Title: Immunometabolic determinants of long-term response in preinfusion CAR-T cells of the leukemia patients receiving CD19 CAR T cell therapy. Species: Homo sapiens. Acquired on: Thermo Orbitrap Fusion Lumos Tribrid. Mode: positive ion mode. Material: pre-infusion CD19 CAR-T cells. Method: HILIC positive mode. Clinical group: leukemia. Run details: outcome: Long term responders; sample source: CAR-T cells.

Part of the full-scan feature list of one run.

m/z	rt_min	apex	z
83.0603	1.20	1.4e6	-
364.1423	1.20	6.4e5	-
178.2833	1.20	6.3e5	-
346.1317	1.20	4.8e5	-
300.2899	1.20	1.9e5	-
247.0939	1.21	1.1e6	-
663.4535	1.21	2.5e5	-
226.1078	1.21	2.3e5	-
157.0971	1.21	2.1e5	-
266.1055	1.21	1.9e5	-
153.1385	1.21	1.5e5	-
474.2688	1.21	1.4e5	-
193.0065	1.21	1.4e5	-
181.1336	1.21	1.3e5	-
138.0912	1.22	1.5e6	-
140.0818	1.22	1.4e6	-
118.0862	1.22	1.1e6	-
156.1131	1.22	6.2e5	-
109.0760	1.22	5.5e5	-
87.0552	1.22	5.1e5	-
300.2019	1.22	4.8e5	-
152.0473	1.22	4.6e5	-
116.0705	1.22	4.1e5	-
98.0600	1.22	3.8e5	-
399.1677	1.22	3.2e5	-
156.1382	1.22	2.8e5	-
187.1078	1.22	2.5e5	-
117.0658	1.22	2.4e5	-
290.1055	1.22	2.4e5	-
170.1288	1.22	2.2e5	-
123.1168	1.22	2.2e5	-
128.0706	1.22	2.1e5	-
167.1066	1.22	1.8e5	-
224.1282	1.22	1.7e5	-
274.1651	1.22	1.4e5	-
134.0964	1.22	1.4e5	-
128.1069	1.23	2.4e5	-
168.1018	1.23	1.2e5	-
136.0756	1.23	1.0e5	-
138.0912	1.25	9.8e5	-
189.0965	1.25	3.0e5	-
209.1535	1.25	1.1e5	-
115.0865	1.26	9.4e5	-
115.0946	1.26	1.7e5	-
121.0842	1.26	1.6e5	-
199.1076	1.26	1.6e5	-
338.1458	1.26	1.4e5	-
165.9828	1.26	1.2e5	-
196.0968	1.26	1.2e5	-
112.0869	1.27	1.2e6	-
161.0821	1.27	1.0e6	-
137.0821	1.27	9.7e5	-
130.0862	1.27	7.3e5	-
86.0600	1.27	6.1e5	-
176.0931	1.27	5.1e5	-
120.0556	1.27	4.3e5	-
141.1022	1.27	3.8e5	-
135.0798	1.27	3.7e5	-
104.0705	1.27	3.5e5	-
121.0760	1.27	2.9e5	-
123.0916	1.27	2.6e5	-
131.0814	1.27	2.5e5	-
84.0444	1.27	1.6e5	-
144.1019	1.27	1.4e5	-
220.1696	1.27	1.1e5	-
202.1085	1.28	8.4e5	-
290.1600	1.28	2.1e5	-
318.1913	1.28	1.8e5	-
193.1223	1.28	1.6e5	-
339.3451	1.28	1.5e5	-
186.1490	1.28	1.3e5	-
253.1437	1.28	1.3e5	-
228.1595	1.28	1.2e5	-
304.1758	1.28	1.2e5	-
348.2018	1.28	1.2e5	-
684.2030	1.28	1.1e5	-
237.1489	1.28	1.0e5	-
276.1959	1.29	2.3e5	-
112.0869	1.31	1.2e6	-
151.0977	1.31	9.8e5	-
149.0822	1.31	8.8e5	-
109.0760	1.31	7.7e5	-
139.0865	1.31	7.4e5	-
190.1087	1.31	7.3e5	-
126.0661	1.31	6.9e5	-
96.0556	1.31	5.8e5	-
178.2854	1.31	4.0e5	-
243.1348	1.31	3.2e5	-
128.0818	1.31	3.0e5	-
216.1241	1.31	3.0e5	-
171.0764	1.31	1.9e5	-
250.1439	1.31	1.4e5	-
166.0862	1.31	1.3e5	-
99.0916	1.32	4.7e5	-
136.1120	1.32	3.2e5	-
138.0912	1.32	9.6e5	-
102.0913	1.32	4.4e5	-
196.1332	1.32	2.5e5	-
159.1573	1.32	1.1e5	-
171.1016	1.32	1.0e5	-
124.0522	1.34	5.5e5	-
108.0807	1.34	2.9e5	-
336.2019	1.34	2.2e5	-
172.0968	1.34	1.3e5	-
332.1706	1.34	1.1e5	-
123.0804	1.35	9.4e5	-
288.2535	1.35	8.5e5	1
214.1437	1.35	4.9e5	-
97.0647	1.35	4.0e5	-
111.0804	1.35	2.3e5	-
139.1117	1.35	1.4e5	-
180.1384	1.35	1.2e5	-
258.2064	1.36	1.7e5	-
269.1384	1.36	1.3e5	-
103.0866	1.37	3.5e5	-
122.0713	1.38	1.6e6	-
110.0712	1.38	1.4e6	-
112.0869	1.38	8.9e5	-
111.0916	1.38	8.2e5	-
138.1025	1.38	7.4e5	-
161.0821	1.38	7.1e5	-
126.1025	1.38	5.5e5	-
101.0345	1.38	5.1e5	-
115.0501	1.38	4.4e5	-
138.0661	1.38	4.1e5	-
145.0972	1.38	3.7e5	-
135.0793	1.38	3.3e5	-
166.0974	1.38	3.0e5	-
82.0651	1.38	1.7e5	-
100.0392	1.38	1.6e5	-
128.1182	1.38	1.5e5	-
149.0958	1.38	1.4e5	-
162.0902	1.38	1.2e5	-
127.0865	1.39	1.4e6	-
126.0661	1.39	6.9e5	-
125.0709	1.39	6.7e5	-
107.0603	1.39	3.3e5	-
84.0444	1.39	1.8e5	-
135.0665	1.39	1.4e5	-
327.0083	1.39	1.2e5	-
142.0610	1.39	1.1e5	-
212.1281	1.41	1.8e5	-
71.0603	1.41	1.1e5	-
123.0803	1.42	9.4e5	-
178.2855	1.42	4.4e5	-
758.5686	1.42	3.8e5	-
97.0647	1.42	3.8e5	-
111.0803	1.42	2.3e5	-
169.0858	1.42	2.0e5	-
153.0910	1.42	2.0e5	-
368.3160	1.42	1.4e5	-
392.2283	1.42	1.2e5	-
254.1752	1.42	1.1e5	-
272.1494	1.42	1.1e5	-
412.3426	1.42	1.1e5	-
114.1106	1.42	1.1e5	-
200.9967	1.43	7.9e5	-
157.9746	1.43	3.6e5	-
96.0807	1.43	1.5e5	-
197.1172	1.43	1.5e5	-
181.1224	1.43	1.4e5	-
238.1440	1.43	1.3e5	-
169.1699	1.43	1.3e5	-
137.0592	1.43	1.2e5	-
153.1023	1.43	1.2e5	-
376.2331	1.43	1.0e5	-
101.0709	1.44	1.5e6	-
140.0818	1.44	1.5e6	-
122.0714	1.44	1.2e6	-
110.0712	1.44	1.1e6	-
515.3664	1.45	1.9e5	-
257.1274	1.45	1.2e5	-
374.2513	1.45	1.1e5	-
113.1072	1.46	1.2e6	-
265.1629	1.46	3.1e5	-
121.1012	1.46	2.3e5	-
724.5274	1.46	2.2e5	-
256.1756	1.46	2.0e5	-
353.3245	1.46	1.4e5	-
340.2847	1.46	1.2e5	-
537.8798	1.46	1.2e5	-
163.1116	1.46	1.2e5	-
372.3477	1.46	1.1e5	-
189.1234	1.46	1.1e5	-
380.2281	1.46	1.1e5	-
278.1751	1.46	1.1e5	-
171.1127	1.46	1.0e5	-
126.1025	1.47	4.4e5	-
81.0170	1.47	1.8e5	-
664.4571	1.47	1.5e5	-
706.5381	1.47	1.4e5	-
89.0345	1.47	1.3e5	-
81.0447	1.48	1.4e6	-
110.0712	1.48	1.2e6	-
131.1623	1.48	9.6e5	-
140.0818	1.48	7.8e5	-
239.1490	1.48	7.3e5	-
151.0975	1.48	4.4e5	-
74.0984	1.48	4.0e5	-
152.1070	1.48	1.9e5	-
